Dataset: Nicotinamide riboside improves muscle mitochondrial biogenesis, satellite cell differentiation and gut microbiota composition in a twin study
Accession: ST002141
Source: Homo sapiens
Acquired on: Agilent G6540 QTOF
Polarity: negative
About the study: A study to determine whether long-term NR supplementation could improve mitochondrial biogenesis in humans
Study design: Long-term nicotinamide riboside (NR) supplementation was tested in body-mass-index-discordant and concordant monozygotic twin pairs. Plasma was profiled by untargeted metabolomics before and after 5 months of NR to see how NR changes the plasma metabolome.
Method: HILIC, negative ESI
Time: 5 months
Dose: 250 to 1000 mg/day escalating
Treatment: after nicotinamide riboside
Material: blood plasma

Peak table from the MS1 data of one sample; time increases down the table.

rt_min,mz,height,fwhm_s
11.03,498.993,9.5e2,9
11.03,620.999,9.2e2,15
11.03,793.005,9.2e2,15
11.03,338.998,9.2e2,10
11.03,750.998,7.9e2,18
11.03,866.998,7.8e2,4
11.04,727.004,1.1e3,17
11.04,382.996,1.1e3,15
11.04,466.995,1.1e3,20
11.04,550.994,9.9e2,18
11.04,496.993,9.8e2,15
11.04,893.009,9.0e2,9
11.04,429.000,7.8e2,6
11.04,789.006,7.7e2,20
11.05,600.998,1.2e3,32
11.05,384.994,1.2e3,15
11.05,448.999,1.1e3,21
11.05,370.997,1.1e3,29
11.05,508.992,1.1e3,15
11.05,853.010,1.1e3,14
11.05,672.995,1.0e3,6
11.05,659.003,9.5e2,12
11.05,612.996,8.5e2,4
11.05,953.008,8.3e2,57
11.06,555.004,9.8e2,4
11.06,684.999,9.5e2,19
11.06,765.007,9.3e2,18
11.06,740.996,9.2e2,20
11.06,761.009,8.8e2,17
11.07,386.992,1.1e3,21
11.07,450.988,1.0e3,10
11.07,841.012,1.0e3,14
11.07,338.993,9.6e2,4
11.07,414.993,9.4e2,9
11.07,707.001,8.6e2,26
11.07,925.007,8.3e2,23
11.07,830.997,8.0e2,11
11.07,835.009,7.9e2,15
11.07,805.004,7.8e2,29
11.08,228.992,1.1e3,20
11.08,616.992,9.6e2,4
11.08,292.988,9.4e2,10
11.08,739.002,9.1e2,21
11.08,278.989,9.0e2,23
11.08,512.999,8.9e2,6
11.08,304.990,8.5e2,4
11.09,634.997,1.2e3,31
11.09,564.999,1.1e3,37
11.09,640.996,1.0e3,17
11.09,652.997,1.0e3,11
11.09,310.995,9.9e2,7
11.09,570.996,9.9e2,27
11.09,851.005,9.8e2,12
11.09,559.001,9.8e2,8
11.09,556.995,9.6e2,10
11.09,647.001,9.4e2,14
11.09,410.991,9.2e2,6
11.09,763.004,8.9e2,26
11.09,334.989,8.4e2,7
11.10,650.998,1.0e3,24
11.10,680.999,9.9e2,32
11.10,512.995,9.8e2,12
11.10,690.993,9.6e2,7
11.10,460.999,9.2e2,7
11.10,412.997,9.1e2,7
11.10,819.002,8.9e2,26
11.10,260.997,8.4e2,23
11.10,861.011,8.2e2,6
11.10,654.993,7.7e2,5
11.11,643.000,1.2e3,43
11.11,226.993,1.2e3,29
11.11,785.003,1.0e3,53
11.11,811.005,1.0e3,34
11.11,380.989,1.0e3,6
11.11,422.993,1.0e3,3
11.11,348.993,1.0e3,19
11.11,542.995,1.0e3,18
11.11,557.000,9.9e2,3
11.11,715.007,9.8e2,10
11.11,711.006,9.4e2,25
11.11,701.002,8.9e2,31
11.11,775.002,7.6e2,20
11.12,488.995,1.2e3,29
11.12,448.992,9.4e2,8
11.12,497.000,9.3e2,6
11.12,849.002,8.6e2,14
11.12,947.005,7.8e2,7
11.13,688.997,1.1e3,23
11.13,648.998,1.1e3,29
11.13,745.000,9.4e2,43
11.13,619.000,9.1e2,17
11.13,819.006,9.1e2,5
11.13,679.005,8.5e2,4
11.13,918.997,7.9e2,9
11.14,502.998,1.1e3,29
11.14,579.002,1.0e3,18
11.14,733.004,9.9e2,17
11.14,817.006,7.7e2,26
11.15,334.993,1.2e3,22
11.15,354.992,1.1e3,20
11.15,572.996,1.0e3,23
11.15,240.990,8.8e2,13
11.15,815.005,8.5e2,34
11.15,749.001,8.2e2,15
11.15,274.989,8.2e2,7
11.16,452.998,1.1e3,6
11.16,554.999,1.1e3,15
11.16,795.003,9.0e2,40
11.16,891.013,8.6e2,10
11.16,857.004,8.1e2,35
11.16,286.987,8.1e2,13
11.16,841.004,8.0e2,13
11.17,378.996,1.1e3,23
11.17,460.992,1.1e3,4
11.17,662.999,1.1e3,15
11.17,588.998,1.0e3,18
11.17,587.002,1.0e3,17
11.17,673.005,9.6e2,9
11.17,788.996,9.1e2,10
11.17,653.002,9.0e2,5
11.17,332.993,8.7e2,5
11.17,951.006,8.6e2,12
11.17,527.002,8.3e2,9
11.18,764.991,1.2e3,5
11.18,346.993,1.1e3,17
11.18,462.995,1.1e3,17
11.18,827.004,9.7e2,72
11.18,403.000,8.7e2,7
11.18,797.004,8.7e2,25
11.19,414.999,1.2e3,26
11.19,760.997,1.0e3,15
11.19,981.004,8.4e2,13
11.19,364.996,8.1e2,18
11.20,372.998,1.2e3,13
11.20,517.002,1.1e3,8
11.20,692.996,1.1e3,17
11.20,769.000,9.6e2,17
11.20,774.998,9.0e2,5
11.20,658.993,8.9e2,7
11.20,724.995,8.8e2,4
11.20,929.006,8.4e2,4
11.20,238.995,8.3e2,3
11.21,336.992,1.2e3,15
11.21,496.993,1.1e3,4
11.21,228.990,1.1e3,2
11.21,639.001,1.1e3,10
11.21,861.005,9.6e2,86
11.21,847.007,9.6e2,29
11.21,833.005,8.9e2,39
11.21,852.998,8.3e2,12
11.22,442.994,1.2e3,11
11.22,528.999,1.1e3,18
11.22,738.999,1.0e3,29
11.22,755.001,9.5e2,71
11.22,779.002,9.2e2,36
11.22,284.999,8.4e2,20
11.23,612.995,1.1e3,6
11.23,236.980,9.6e2,21
11.23,765.001,9.1e2,13
11.23,741.004,9.0e2,15
11.23,891.002,7.6e2,4
11.24,497.000,1.2e3,7
11.24,346.997,1.2e3,21
11.24,552.996,1.1e3,34
11.24,247.000,1.1e3,32
11.24,532.997,1.1e3,32
11.24,474.993,1.1e3,5
11.24,693.005,1.0e3,22
11.24,771.004,9.1e2,23
11.24,887.002,7.9e2,14
11.24,921.005,7.8e2,46
11.25,699.001,1.1e3,61
11.25,378.990,1.1e3,5
11.25,713.005,1.1e3,31
11.25,560.997,1.1e3,3
11.25,386.989,1.1e3,6
11.25,274.993,1.1e3,7
11.25,753.004,1.1e3,13
11.25,310.993,9.7e2,27
11.25,769.008,9.5e2,17
11.25,620.991,9.2e2,7
11.25,543.001,8.9e2,10
11.26,669.001,1.2e3,24
11.26,468.992,1.1e3,18
11.26,735.002,1.0e3,37
11.26,667.000,1.0e3,21
11.26,298.995,9.4e2,28
11.26,689.005,9.3e2,7
11.26,913.007,8.6e2,88
11.27,318.991,1.2e3,4
11.27,711.002,1.1e3,26
11.27,250.994,1.1e3,35
11.27,334.991,1.0e3,9
11.27,398.998,1.0e3,10
11.27,851.003,9.4e2,21
11.27,278.991,7.9e2,12
11.27,885.006,7.6e2,31
11.28,508.994,1.2e3,23
11.28,602.996,1.1e3,35
11.28,306.995,1.1e3,24
11.28,789.003,9.3e2,15
11.28,292.986,9.2e2,4
11.28,777.007,8.9e2,12
11.28,793.003,8.7e2,8
11.28,291.003,8.2e2,12
11.28,272.997,8.0e2,8
11.29,708.999,1.0e3,42
11.29,236.982,1.0e3,4
11.29,571.003,9.0e2,4
11.29,723.004,8.4e2,24
11.29,331.000,8.3e2,7
11.29,979.010,8.2e2,18
11.29,895.004,8.0e2,41
11.30,560.989,1.2e3,12
11.30,498.998,1.1e3,20
11.30,438.995,1.1e3,24
11.30,434.996,1.1e3,24
11.30,630.998,1.1e3,26
11.30,625.003,1.0e3,32
11.30,448.999,9.6e2,10
11.30,837.004,9.1e2,47
11.30,330.981,8.7e2,7
11.31,619.006,1.1e3,6
11.31,586.997,1.1e3,7
11.31,336.992,1.0e3,10
11.31,672.999,9.4e2,16
11.31,877.008,9.0e2,39
11.31,767.003,8.7e2,13
11.31,829.003,8.1e2,7
11.31,957.003,7.9e2,6
11.31,911.008,7.8e2,32
11.32,588.988,1.1e3,5
11.32,773.001,1.1e3,20
11.32,797.003,1.0e3,68
11.32,292.990,9.9e2,12
11.32,367.000,9.8e2,4
11.32,612.994,8.5e2,6
11.32,871.005,8.3e2,39
11.32,961.012,8.0e2,15
11.33,707.003,1.1e3,42
11.33,330.986,1.0e3,4
11.33,864.999,9.4e2,11
11.33,849.007,9.2e2,11
11.33,570.991,9.1e2,3
11.34,651.003,1.2e3,27
11.34,483.000,1.2e3,3
11.34,510.996,1.1e3,23
11.34,729.002,1.0e3,39
11.34,875.005,1.0e3,25
11.34,706.998,9.2e2,8
11.34,691.006,9.1e2,6
11.35,320.997,1.1e3,38
11.35,761.006,9.4e2,17
11.35,805.002,9.1e2,24
11.35,274.991,8.8e2,13
11.35,927.006,7.7e2,32
11.35,254.990,7.6e2,9
11.36,530.997,1.2e3,17
11.36,585.004,1.2e3,4
11.36,360.994,1.2e3,29
11.36,518.991,1.1e3,4
11.36,526.995,1.1e3,32
11.36,606.996,1.1e3,10
11.36,223.000,9.8e2,19
11.36,839.002,9.0e2,33
11.36,933.007,7.8e2,40
11.38,560.998,1.2e3,40
11.38,515.001,1.1e3,18
11.38,813.005,9.9e2,35
11.38,485.002,9.7e2,2
11.38,939.009,9.2e2,19
11.38,809.009,9.2e2,13
11.38,290.998,9.0e2,6
11.38,787.003,8.8e2,46
11.38,945.002,8.6e2,37
11.38,814.995,8.1e2,6
11.39,588.997,1.1e3,23
11.39,286.991,1.0e3,7
11.39,869.000,9.5e2,10
11.39,684.996,8.1e2,7
11.39,835.000,8.1e2,9
11.40,679.002,1.2e3,21
11.40,492.992,1.2e3,5
11.40,663.001,1.2e3,68
11.40,665.002,1.1e3,42
11.40,767.000,9.6e2,31
11.40,666.995,9.6e2,8
11.40,893.004,8.7e2,18
11.40,364.995,8.1e2,11
11.41,362.992,1.2e3,31
11.41,775.004,9.3e2,24
11.41,855.004,9.3e2,21
11.41,891.005,8.4e2,8
11.41,969.009,8.0e2,12
11.41,938.999,7.7e2,8
11.42,592.997,1.2e3,29
11.42,566.995,1.1e3,7
11.42,498.993,1.0e3,10
11.42,799.002,9.8e2,33
11.43,404.999,1.1e3,7
11.43,460.998,1.1e3,12
11.43,598.995,9.1e2,4
11.43,983.008,8.8e2,66
11.43,935.012,8.3e2,11
11.43,989.004,8.0e2,37
11.44,714.999,1.1e3,28
11.44,312.993,1.1e3,14
11.44,438.991,1.1e3,4
11.44,713.001,1.0e3,40
11.44,398.996,9.9e2,21
11.44,949.013,9.0e2,26
11.44,828.996,8.5e2,7
11.44,1025.004,7.7e2,18
11.45,378.996,1.1e3,12
11.45,496.997,1.1e3,7
11.45,484.993,9.9e2,3
11.45,330.989,9.3e2,7
11.45,759.004,9.0e2,32
11.45,224.995,7.9e2,10
11.46,610.996,1.1e3,14
11.46,488.991,1.0e3,4
11.46,777.002,7.8e2,18
11.46,367.001,7.8e2,9
11.47,372.999,1.2e3,9
11.47,568.998,1.1e3,13
11.47,556.995,1.0e3,24
11.47,550.991,1.0e3,10
11.47,859.006,9.9e2,30
11.47,732.996,9.9e2,6
11.47,463.000,9.6e2,7
11.47,211.001,8.1e2,10
11.47,1033.998,7.7e2,22
11.48,516.997,1.2e3,24
11.48,316.987,1.2e3,7
11.48,608.999,1.1e3,50
11.48,612.994,8.7e2,4
11.48,240.992,7.7e2,7
11.48,957.006,7.6e2,10
11.49,596.998,1.2e3,32
11.49,941.015,8.7e2,7
11.50,476.993,1.2e3,34
11.50,590.996,1.2e3,26
11.50,346.992,1.2e3,5
11.50,334.986,1.0e3,10
11.50,236.981,9.8e2,4
11.50,284.995,9.1e2,4
11.50,825.005,8.7e2,13
11.50,1061.013,7.8e2,20
11.50,879.009,7.8e2,21
11.51,512.998,1.2e3,22
11.51,793.003,1.0e3,43
11.51,449.000,1.0e3,8
11.51,533.002,9.5e2,5
11.51,937.008,8.7e2,50
11.51,915.007,7.9e2,9
11.52,474.996,1.2e3,49
11.52,486.993,1.1e3,2
11.52,356.998,1.1e3,8
11.52,531.001,1.1e3,7
11.52,508.996,1.1e3,5
11.52,330.982,1.1e3,6
11.52,753.004,8.7e2,15
11.52,685.003,8.3e2,10
11.52,291.004,8.2e2,7
11.52,278.990,7.9e2,12
11.53,587.005,1.1e3,12
11.53,703.001,1.1e3,53
11.53,247.000,8.2e2,6
11.54,370.993,1.2e3,20
11.54,602.999,1.1e3,9
11.54,737.003,1.1e3,42
11.54,857.011,7.9e2,11
11.55,609.005,1.2e3,6
11.55,883.007,1.2e3,23
11.55,360.997,1.1e3,6
11.55,316.991,1.1e3,26
11.55,765.001,9.5e2,49
11.55,869.005,9.2e2,20
11.56,338.997,1.1e3,24
11.56,497.003,1.0e3,4
11.56,791.005,9.1e2,22
11.56,886.997,8.2e2,6
11.57,574.997,1.1e3,54
11.57,671.008,1.0e3,6
11.57,809.003,1.0e3,21
11.57,611.006,9.7e2,5
11.57,624.994,8.3e2,12
11.58,380.996,1.2e3,15
11.58,667.006,8.9e2,4
11.58,790.990,8.3e2,7
11.58,931.009,7.6e2,16
11.59,781.002,1.1e3,57
11.59,578.999,9.6e2,31
11.60,426.985,1.2e3,6
11.60,510.995,1.1e3,20
11.60,735.003,1.0e3,42
11.60,821.004,9.6e2,38
11.60,815.008,9.3e2,22
11.60,875.003,8.6e2,13
11.60,940.999,8.5e2,12
